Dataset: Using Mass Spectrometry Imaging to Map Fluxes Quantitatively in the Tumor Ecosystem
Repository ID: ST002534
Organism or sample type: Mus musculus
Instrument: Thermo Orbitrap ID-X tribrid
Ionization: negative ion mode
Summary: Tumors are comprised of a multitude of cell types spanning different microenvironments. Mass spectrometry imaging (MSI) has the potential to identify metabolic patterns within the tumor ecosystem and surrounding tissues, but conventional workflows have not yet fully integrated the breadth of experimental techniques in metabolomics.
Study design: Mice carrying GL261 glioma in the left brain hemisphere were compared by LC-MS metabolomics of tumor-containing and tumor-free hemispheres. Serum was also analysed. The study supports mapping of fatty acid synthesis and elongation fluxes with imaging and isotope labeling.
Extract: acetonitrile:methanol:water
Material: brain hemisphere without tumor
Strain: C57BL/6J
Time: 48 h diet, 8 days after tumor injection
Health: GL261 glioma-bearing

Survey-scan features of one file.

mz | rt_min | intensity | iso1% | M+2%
267.087 | 2.71 | 2.8e3 | - | -
556.174 | 2.71 | 2.8e3 | - | -
148.040 | 2.71 | 2.7e3 | - | -
440.105 | 2.71 | 2.6e3 | - | -
466.103 | 2.71 | 2.6e3 | - | -
482.757 | 2.71 | 2.5e3 | - | -
715.130 | 2.71 | 2.4e3 | - | -
173.009 | 2.71 | 2.4e3 | - | -
134.060 | 2.71 | 2.2e3 | - | -
155.947 | 2.71 | 2.1e3 | - | -
525.666 | 2.71 | 1.5e3 | - | -
112.051 | 2.74 | 3.0e4 | - | -
126.905 | 2.74 | 2.0e4 | - | -
448.042 | 2.74 | 1.2e4 | 25 | -
83.025 | 2.74 | 1.1e4 | - | -
78.967 | 2.74 | 7.8e3 | - | -
126.987 | 2.74 | 6.6e3 | - | -
128.034 | 2.74 | 4.3e3 | - | -
526.014 | 2.74 | 2.8e3 | - | -
102.056 | 2.74 | 2.7e3 | - | -
96.009 | 2.74 | 1.5e3 | - | -
99.009 | 2.77 | 1.3e4 | - | -
106.981 | 2.77 | 1.1e4 | - | -
395.133 | 2.77 | 5.6e3 | - | -
357.089 | 2.77 | 3.4e3 | - | -
294.993 | 2.77 | 1.7e3 | - | -
95.025 | 2.77 | 1.7e3 | - | -
71.014 | 2.80 | 5.2e3 | - | -
80.965 | 2.80 | 3.9e3 | - | -
392.089 | 2.80 | 3.0e3 | - | -
395.131 | 2.80 | 2.5e3 | - | -
144.030 | 2.80 | 1.6e3 | - | -
93.973 | 2.80 | 1.6e3 | - | -
392.088 | 2.83 | 8.7e3 | - | -
514.674 | 2.83 | 3.0e3 | 61 | -
414.070 | 2.83 | 3.0e3 | - | -
74.991 | 2.83 | 2.7e3 | - | -
154.087 | 2.83 | 1.9e3 | - | -
400.075 | 2.83 | 1.6e3 | - | -
516.180 | 2.83 | 1.6e3 | - | -
